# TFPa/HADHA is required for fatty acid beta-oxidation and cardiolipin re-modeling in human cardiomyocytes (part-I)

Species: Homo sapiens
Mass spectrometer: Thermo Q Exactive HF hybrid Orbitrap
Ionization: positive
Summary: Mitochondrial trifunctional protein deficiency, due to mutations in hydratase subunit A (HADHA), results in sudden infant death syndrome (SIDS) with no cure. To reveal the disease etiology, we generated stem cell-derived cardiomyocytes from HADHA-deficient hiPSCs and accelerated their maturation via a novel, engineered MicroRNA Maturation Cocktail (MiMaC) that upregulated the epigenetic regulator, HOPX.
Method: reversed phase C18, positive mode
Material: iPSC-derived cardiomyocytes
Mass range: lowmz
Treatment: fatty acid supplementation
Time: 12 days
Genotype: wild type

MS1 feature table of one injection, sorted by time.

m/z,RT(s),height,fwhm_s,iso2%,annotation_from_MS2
163.1328,222,3.0e6,14,-,
141.0004,222,2.5e6,7,-,
149.0233,223,1.6e7,2,-,C8H5O3+
409.3287,223,2.0e6,2,-,
149.0233,225,1.8e7,2,-,C8H5O3+
419.3153,225,3.2e6,12,-,
441.2973,225,2.1e6,11,6,
149.0233,230,1.6e7,5,-,C8H5O3+
141.0004,230,2.6e6,20,-,
149.0233,234,2.1e7,5,-,C8H5O3+
337.2735,234,1.6e6,3,-,
131.1623,234,1.6e6,17,-,
149.0233,236,2.0e7,7,-,C8H5O3+
301.1410,236,9.8e6,46,-,
131.1624,237,1.7e6,10,-,
366.3730,239,1.9e6,3,-,
149.0233,245,1.5e7,5,-,C8H5O3+
131.1623,249,1.7e6,5,-,
141.0003,249,2.7e6,5,-,
701.5592,249,2.7e6,4,12,C39H78N2O6P+
149.0233,251,1.7e7,5,-,C8H5O3+
479.3704,252,3.1e7,3,5,
474.4152,252,1.6e7,3,6,DG 24:0; C27H52O5 [M+NH4]+
935.7518,252,6.1e6,3,19,
257.2109,252,4.9e6,3,-,C15H29O3+
439.3778,252,3.7e6,3,4,C27H51O4+
502.4463,252,3.0e6,4,6,
790.5590,253,2.4e6,4,13,
795.5143,253,2.1e6,4,10,
339.2893,253,1.8e6,4,-,C21H39O3+
337.2735,253,1.7e6,4,-,
163.1328,254,3.1e6,32,-,
149.0233,254,2.3e7,4,1,C8H5O3+
429.3724,254,9.5e6,3,6,C29H49O2+
324.2168,254,4.5e6,70,-,C18H30NO4+
469.3650,254,3.9e6,3,6,
141.0003,255,2.6e6,13,-,
876.5593,256,5.5e6,3,14,
149.0233,257,1.8e7,11,-,C8H5O3+
186.0581,257,9.1e6,89,-,
599.5032,257,5.0e6,3,11,
881.5147,257,3.1e6,3,16,
859.5330,257,2.1e6,3,14,
754.5378,257,7.5e6,3,13,
131.1623,257,1.8e6,8,-,
366.2637,259,2.6e6,71,-,C21H36NO4+
902.5749,260,4.5e6,3,17,PI 38:5; C47H81O13P [M+NH4]+
907.5301,260,2.5e6,4,15,C47H81O13P [M+Na]+
689.5591,260,1.9e6,3,13,
885.5485,260,1.7e6,3,16,
625.5188,261,3.8e6,4,11,C41H69O4+
730.5380,261,9.0e6,3,12,C40H77NO8P+
719.5699,266,1.6e6,4,-,C39H79N2O7P [M+H]+
149.0233,268,1.5e7,2,-,C8H5O3+
806.5694,268,1.3e7,4,14,C46H81NO8P+
780.5538,268,8.3e6,4,-,C44H78NO8P [M+H]+
149.0233,270,2.3e7,4,-,C8H5O3+
756.5535,270,7.4e6,5,12,
782.5691,273,1.9e7,5,14,
149.0233,273,1.8e7,7,-,C8H5O3+
447.3830,274,2.1e6,4,-,C29H51O3+
804.5511,274,2.1e6,4,-,
131.1623,275,1.8e6,13,-,
339.2892,275,2.0e6,4,-,
1076.8413,277,1.7e6,4,-,
730.5378,277,6.2e6,5,11,C40H77NO8P+
832.5848,277,3.0e6,3,17,C48H82NO8P [M+H]+
703.5750,278,4.7e8,4,11,
756.5532,278,3.9e7,4,11,
175.8904,278,4.8e6,4,-,
175.8953,278,3.2e6,4,-,
184.0733,278,2.5e6,4,-,
176.1410,278,2.1e6,4,-,
725.5565,279,2.5e7,5,8,
698.4995,279,6.2e6,3,10,C42H68NO7+
750.5635,279,1.8e6,2,-,
744.5541,279,1.7e6,4,-,C41H78NO8P [M+H]+
726.0588,279,1.6e6,5,-,
301.1409,281,4.0e6,7,-,
728.5201,282,4.6e6,3,-,
806.5692,283,6.5e6,5,-,C46H81NO8P+
764.5585,283,1.8e6,5,-,
706.5383,283,1.1e8,4,11,C38H76NO8P [M+H]+
854.5751,283,4.5e6,4,17,PI 34:1; C43H81O13P [M+NH4]+
790.5742,283,2.4e6,5,-,
324.2168,284,3.2e6,8,-,
729.5905,284,3.5e7,3,11,C41H82N2O6P+
279.1590,284,3.0e7,114,2,
149.0233,284,2.1e7,6,-,C8H5O3+
577.5189,284,7.8e6,3,8,C37H69O4+
205.0859,284,5.4e6,114,-,C12H13O3+
812.5435,284,3.7e6,4,17,
859.5307,284,2.6e6,3,14,
661.5278,284,1.8e6,3,10,
369.3514,285,2.4e7,2,4,C27H45+
836.5435,285,5.7e6,3,-,
776.5798,285,5.6e6,3,14,
837.5476,285,5.5e6,3,11,C43H81O13P [M+H]+
722.5120,285,3.5e6,3,12,C41H73NO7P+
832.5850,286,4.3e6,4,-,C48H82NO8P [M+H]+
792.5890,286,2.5e6,4,13,
131.1623,286,2.1e6,4,-,
754.5358,286,1.9e6,3,-,
858.6002,287,5.7e6,3,16,C50H84NO8P [M+H]+
909.5461,287,4.4e6,3,21,
766.5737,287,2.1e6,3,12,
732.5538,287,1.6e8,5,11,
904.5906,288,5.6e7,4,16,
627.5344,288,5.3e7,4,11,C41H71O4+
887.5641,288,2.1e7,4,16,
429.3725,288,2.2e6,3,-,C29H49O2+
705.5904,289,1.9e7,3,12,C39H82N2O6P+
762.5282,289,8.0e6,3,14,PS 34:1; C40H76NO10P [M+H]+
782.5695,290,1.1e9,4,13,
195.6387,290,1.1e7,4,-,
195.6446,290,7.6e6,4,-,
195.8893,290,5.8e6,4,-,
195.8951,290,3.6e6,4,-,
804.5509,291,1.0e7,4,-,
805.5546,292,5.3e6,5,-,
722.5112,292,3.3e6,4,-,
748.5272,293,4.0e6,5,20,C43H74NO7P [M+H]+
603.5342,293,2.5e6,3,-,
880.5911,293,2.0e6,3,-,
149.0233,293,1.3e7,4,-,C8H5O3+
812.5430,293,1.1e7,5,16,
830.5656,293,2.7e6,4,14,
766.5586,293,2.2e6,4,-,
808.5847,294,1.9e8,4,14,
577.5183,294,2.3e6,4,-,
202.1425,294,1.9e6,4,-,
141.0003,295,2.8e6,22,-,
838.5590,295,3.4e6,5,22,
758.5695,296,1.2e9,4,13,C42H81NO8P+
189.6388,296,1.3e7,4,-,
189.6443,296,8.3e6,4,-,
189.8894,296,6.0e6,4,-,
189.8949,296,3.7e6,4,-,
184.0733,296,2.2e6,5,-,
717.5902,296,8.8e6,4,11,
769.5601,296,1.8e6,5,-,
780.5508,297,1.4e7,5,-,C42H80NO8P [M+Na]+
789.5467,297,2.0e6,5,-,
149.0233,298,1.4e7,2,-,C8H5O3+
788.5430,299,4.3e6,5,-,PS 36:2; C42H78NO10P [M+H]+
740.5225,299,3.1e7,4,13,PE 36:4; C41H74NO8P [M+H]+
834.6003,299,6.8e6,5,15,C48H84NO8P [M+H]+
784.5849,300,2.8e8,4,14,
196.1426,300,2.9e6,4,-,
196.1484,300,1.9e6,4,-,
149.0233,300,1.6e7,2,-,C8H5O3+
806.5664,300,1.0e7,4,-,
720.5537,300,3.6e6,4,10,C39H79NO8P+
906.6061,302,2.1e6,4,20,
629.5498,302,2.3e6,5,-,
149.0232,303,1.6e7,2,-,C8H5O3+
788.5182,304,2.1e6,3,13,C43H76NNaO8P+
766.5392,304,4.2e7,4,14,C43H77NO8P+
131.1627,304,1.9e6,3,-,
766.5739,305,1.8e8,4,14,PC O-36:5; C44H80NO7P [M+H]+
788.5548,305,5.1e6,4,-,
191.6398,305,2.0e6,4,-,
149.0233,306,1.5e7,3,-,C8H5O3+
716.5228,306,9.7e6,4,11,C39H75NO8P+
746.5691,306,6.2e6,4,-,
748.5274,306,4.3e6,4,16,
430.3800,308,8.1e6,3,10,
838.5590,308,2.9e6,4,15,
149.0233,308,1.9e7,2,-,C8H5O3+
814.5596,308,1.0e7,4,14,
429.3725,308,3.6e6,3,-,
366.2636,308,2.2e6,17,-,C21H36NO4+
716.5588,308,2.2e6,5,-,
796.5834,308,1.8e6,3,17,
792.5898,309,4.6e7,4,-,C46H83NO7P+
810.6004,309,3.8e7,4,14,C46H84NO8P [M+H]+
742.5384,309,1.1e7,3,12,C41H77NO8P+
392.2874,309,1.6e6,20,-,
832.5826,309,2.2e6,4,-,
186.0580,309,6.8e6,18,-,
768.5898,311,6.5e7,5,13,C44H82NO7P [M+H]+
742.5743,311,5.4e7,4,-,
149.0233,311,2.0e7,5,-,C8H5O3+
790.5719,311,4.7e6,3,-,
764.5561,311,3.6e6,3,-,C42H80NNaO7P+
301.1408,311,2.5e6,7,-,
324.2168,312,2.2e6,9,-,
130.1590,312,2.1e7,155,-,C8H20N+
629.5500,313,2.0e6,3,10,
906.6057,313,1.9e6,3,21,
816.5903,313,1.6e6,2,-,
794.6053,314,5.6e7,3,15,C46H84NO7P [M+H]+
753.5875,314,6.4e6,3,12,C41H83N2NaO6P+
772.5841,314,2.5e6,3,15,C43H82NO8P [M+H]+
718.5744,314,2.1e6,5,17,
182.9032,314,1.6e6,4,-,
746.5093,315,2.7e6,5,14,
724.5278,316,2.9e8,4,11,C41H74NO7P [M+H]+
731.6059,316,2.4e8,4,12,SM 36:1;O2; C41H83N2O6P [M+H]+
810.6002,316,1.6e8,4,14,C46H84NO8P [M+H]+
